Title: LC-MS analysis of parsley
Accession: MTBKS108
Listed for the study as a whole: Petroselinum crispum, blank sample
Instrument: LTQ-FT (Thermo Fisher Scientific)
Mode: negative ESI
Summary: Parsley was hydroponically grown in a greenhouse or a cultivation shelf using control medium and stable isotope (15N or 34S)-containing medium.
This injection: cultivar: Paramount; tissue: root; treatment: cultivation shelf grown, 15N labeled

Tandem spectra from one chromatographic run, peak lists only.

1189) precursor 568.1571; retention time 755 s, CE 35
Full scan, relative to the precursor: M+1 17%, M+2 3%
mzs = [406.0082, 503.2466, 504.3017]
intensities = [6, 45, 100]

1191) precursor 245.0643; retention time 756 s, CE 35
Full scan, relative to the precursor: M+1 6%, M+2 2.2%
mzs = [152.8466, 170.9258, 197.9251, 209.2461]
intensities = [100, 8, 9, 4]

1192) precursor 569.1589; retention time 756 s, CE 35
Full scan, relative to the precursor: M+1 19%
mzs = [406.1873, 504.2300, 505.3776]
intensities = [12, 100, 31]

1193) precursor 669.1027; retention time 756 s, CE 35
mzs = [353.1107, 403.9966, 485.0022, 503.2723, 650.5356]
intensities = [61, 19, 30, 75, 100]

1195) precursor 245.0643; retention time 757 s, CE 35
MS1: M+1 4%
mzs = [152.9345, 171.1615, 191.0914, 197.8120, 209.1835, 227.2388]
intensities = [100, 6, 5, 13, 5, 3]

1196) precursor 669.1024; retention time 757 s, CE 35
mzs = [193.0755, 341.0236, 485.4551, 503.2793, 603.9721, 605.1346]
intensities = [17, 51, 100, 90, 9, 52]

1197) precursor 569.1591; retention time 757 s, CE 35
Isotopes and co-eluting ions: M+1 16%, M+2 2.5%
mzs = [406.1800, 407.3132, 504.1361, 505.3312]
intensities = [7, 4, 100, 77]

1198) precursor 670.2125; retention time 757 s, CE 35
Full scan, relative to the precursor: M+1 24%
mzs = [352.4402, 516.0572]
intensities = [100, 70]

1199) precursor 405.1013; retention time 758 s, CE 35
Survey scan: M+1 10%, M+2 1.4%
mzs = [129.0542, 157.0308, 165.0837, 179.0632, 229.2143, 236.7646, 285.2055, 303.0191, 307.0673, 317.2845, 341.0208, 360.2773, 361.2048]
intensities = [6, 10, 100, 47, 22, 26, 24, 16, 7, 28, 36, 14, 12]

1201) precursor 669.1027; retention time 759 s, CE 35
mzs = [503.3842, 533.2275, 567.5225, 604.5010, 605.3361]
intensities = [56, 100, 70, 18, 67]

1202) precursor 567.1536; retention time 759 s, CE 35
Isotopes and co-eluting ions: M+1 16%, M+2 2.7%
mzs = [325.2455, 327.1162, 405.0911, 407.1957, 503.4103, 504.2737, 505.3699]
intensities = [4, 4, 4, 5, 13, 100, 58]

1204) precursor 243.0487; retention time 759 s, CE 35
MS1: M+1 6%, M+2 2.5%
mzs = [97.1115, 195.8136, 199.2617, 224.8588]
intensities = [75, 100, 38, 62]

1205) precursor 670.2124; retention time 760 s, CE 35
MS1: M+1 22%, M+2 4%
mzs = [503.1910]
intensities = [100]

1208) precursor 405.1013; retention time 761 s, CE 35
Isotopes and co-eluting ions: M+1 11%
mzs = [164.9054, 167.1255, 191.1580, 239.2728, 250.0859, 262.9193, 303.0026, 307.2039, 317.0126, 321.0173, 323.1887, 341.1172, 347.0131, 375.3616]
intensities = [100, 5, 35, 48, 8, 10, 19, 47, 10, 14, 45, 31, 5, 14]

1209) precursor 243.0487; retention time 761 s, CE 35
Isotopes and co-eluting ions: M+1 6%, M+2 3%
mzs = [184.7088, 189.1032, 195.9677, 196.9339]
intensities = [100, 38, 88, 12]

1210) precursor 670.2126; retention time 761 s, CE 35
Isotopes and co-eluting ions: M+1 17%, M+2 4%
mzs = [568.2624]
intensities = [100]

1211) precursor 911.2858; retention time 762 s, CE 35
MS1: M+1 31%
mzs = [693.5303, 717.0143, 719.1033, 741.1433, 750.4023, 791.4102, 813.1929, 893.1110]
intensities = [100, 54, 84, 31, 22, 15, 30, 19]

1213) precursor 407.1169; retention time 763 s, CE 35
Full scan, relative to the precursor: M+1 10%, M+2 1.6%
mzs = [179.0524, 343.1824]
intensities = [4, 100]

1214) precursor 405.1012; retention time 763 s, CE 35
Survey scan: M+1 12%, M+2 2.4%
mzs = [164.9141, 166.9409, 180.9671, 221.2114, 223.1548, 236.8196, 251.1670, 303.2327, 307.2317, 317.2005, 341.1415, 387.1846]
intensities = [100, 12, 11, 10, 37, 24, 4, 30, 17, 58, 48, 8]

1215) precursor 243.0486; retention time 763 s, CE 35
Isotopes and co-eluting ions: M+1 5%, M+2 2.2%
mzs = [179.1647, 180.9870, 185.1489, 188.8712, 196.1863, 198.9492, 225.2174]
intensities = [12, 14, 100, 22, 54, 20, 11]

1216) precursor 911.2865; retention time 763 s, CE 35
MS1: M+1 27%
mzs = [407.0545, 763.0209, 811.4418, 812.2347, 813.6478, 839.0164]
intensities = [64, 42, 100, 62, 98, 60]

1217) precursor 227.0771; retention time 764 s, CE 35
mzs = [180.9930]
intensities = [100]

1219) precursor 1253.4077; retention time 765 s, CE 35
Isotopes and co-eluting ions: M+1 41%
mzs = [383.1943, 454.9267, 545.2589, 677.2695, 718.8934, 736.8935, 965.1967]
intensities = [4, 11, 50, 100, 7, 5, 3]

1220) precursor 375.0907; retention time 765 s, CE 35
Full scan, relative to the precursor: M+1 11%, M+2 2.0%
mzs = [118.9387, 135.0013, 146.9175, 164.9790, 172.8406, 193.2058, 233.0632, 245.1828, 273.1517, 277.0492, 283.0057, 293.1848, 310.7390, 311.3628, 329.2755, 357.1682]
intensities = [8, 23, 8, 100, 15, 15, 11, 21, 18, 11, 11, 55, 53, 7, 8, 25]

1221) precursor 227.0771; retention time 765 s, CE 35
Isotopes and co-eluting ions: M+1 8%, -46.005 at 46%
mzs = [181.0208]
intensities = [100]

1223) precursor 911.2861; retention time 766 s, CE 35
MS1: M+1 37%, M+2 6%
mzs = [360.7720, 501.2350, 533.3954, 568.9498, 629.0975, 757.2491, 813.3840]
intensities = [16, 32, 18, 85, 15, 54, 100]

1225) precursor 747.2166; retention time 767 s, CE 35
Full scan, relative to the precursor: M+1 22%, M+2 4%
mzs = [237.1566, 241.1647, 405.1306, 420.9035, 441.4771, 572.9501, 599.3700, 649.5724, 656.7813, 683.4405, 703.0944, 729.0419]
intensities = [25, 29, 100, 35, 7, 12, 16, 63, 19, 10, 10, 33]

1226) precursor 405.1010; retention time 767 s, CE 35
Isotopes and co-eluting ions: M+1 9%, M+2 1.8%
mzs = [334.0444]
intensities = [100]

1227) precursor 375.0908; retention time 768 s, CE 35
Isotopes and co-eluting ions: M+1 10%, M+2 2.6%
mzs = [219.6063, 277.0602, 310.9333]
intensities = [96, 88, 100]

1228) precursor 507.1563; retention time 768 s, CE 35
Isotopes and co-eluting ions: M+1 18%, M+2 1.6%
mzs = [164.9787]
intensities = [100]

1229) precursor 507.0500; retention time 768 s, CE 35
mzs = [165.0478]
intensities = [100]

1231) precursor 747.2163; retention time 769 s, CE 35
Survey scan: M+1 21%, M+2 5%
mzs = [243.2597, 396.5331]
intensities = [100, 80]

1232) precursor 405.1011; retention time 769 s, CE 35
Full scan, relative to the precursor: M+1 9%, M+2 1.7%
mzs = [244.2696, 341.9984]
intensities = [58, 100]

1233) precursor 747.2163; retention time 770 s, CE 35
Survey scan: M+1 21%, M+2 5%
mzs = [405.3193, 406.1077, 586.1540, 650.2471, 703.2523]
intensities = [100, 26, 29, 11, 20]

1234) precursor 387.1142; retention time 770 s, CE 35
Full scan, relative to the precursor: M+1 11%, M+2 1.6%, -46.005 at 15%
mzs = [341.1948]
intensities = [100]

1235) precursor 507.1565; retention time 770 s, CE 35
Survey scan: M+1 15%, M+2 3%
mzs = [165.1947, 171.2018, 327.3642, 489.1995]
intensities = [100, 6, 14, 8]

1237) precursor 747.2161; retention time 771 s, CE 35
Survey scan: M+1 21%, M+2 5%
mzs = [342.9344]
intensities = [100]

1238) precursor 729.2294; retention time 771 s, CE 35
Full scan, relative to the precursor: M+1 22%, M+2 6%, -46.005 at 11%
mzs = [341.3350, 385.0359, 386.1153, 442.9839, 545.3837, 665.3117]
intensities = [9, 14, 18, 9, 5, 100]

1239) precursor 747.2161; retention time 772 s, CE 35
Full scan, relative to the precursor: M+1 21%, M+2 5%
mzs = [478.3082]
intensities = [100]

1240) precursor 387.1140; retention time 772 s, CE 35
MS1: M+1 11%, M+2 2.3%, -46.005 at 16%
mzs = [341.1677]
intensities = [100]

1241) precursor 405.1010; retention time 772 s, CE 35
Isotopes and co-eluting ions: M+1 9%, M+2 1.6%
mzs = [342.1682]
intensities = [100]

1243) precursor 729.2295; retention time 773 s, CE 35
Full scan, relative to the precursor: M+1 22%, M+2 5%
mzs = [383.3292, 545.3674, 665.2695, 684.7780]
intensities = [12, 65, 100, 72]

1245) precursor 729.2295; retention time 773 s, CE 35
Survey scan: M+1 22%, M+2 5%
mzs = [248.7472, 341.2273, 387.1984, 538.3044, 665.2604, 666.5781]
intensities = [26, 30, 9, 52, 100, 54]

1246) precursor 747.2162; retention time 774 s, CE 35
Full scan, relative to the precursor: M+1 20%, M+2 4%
mzs = [341.3108]
intensities = [100]

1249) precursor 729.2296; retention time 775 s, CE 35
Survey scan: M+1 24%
mzs = [355.0458, 587.2432, 665.0830]
intensities = [46, 100, 38]

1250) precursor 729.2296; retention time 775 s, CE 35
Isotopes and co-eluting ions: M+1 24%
mzs = [665.0739, 666.4998]
intensities = [100, 69]

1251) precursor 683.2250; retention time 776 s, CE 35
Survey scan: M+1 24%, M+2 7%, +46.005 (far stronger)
mzs = [341.2404]
intensities = [100]

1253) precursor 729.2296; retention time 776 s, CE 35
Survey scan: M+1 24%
mzs = [520.2944, 620.2524, 712.2376]
intensities = [32, 28, 100]

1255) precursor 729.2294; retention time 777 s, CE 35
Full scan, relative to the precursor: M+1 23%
mzs = [387.1055, 567.1886, 683.2634, 684.4527, 693.4338]
intensities = [19, 22, 100, 6, 30]

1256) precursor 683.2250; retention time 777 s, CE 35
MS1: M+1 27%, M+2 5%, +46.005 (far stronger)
mzs = [341.2099]
intensities = [100]

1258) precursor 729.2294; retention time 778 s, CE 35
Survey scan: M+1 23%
mzs = [712.1113]
intensities = [100]
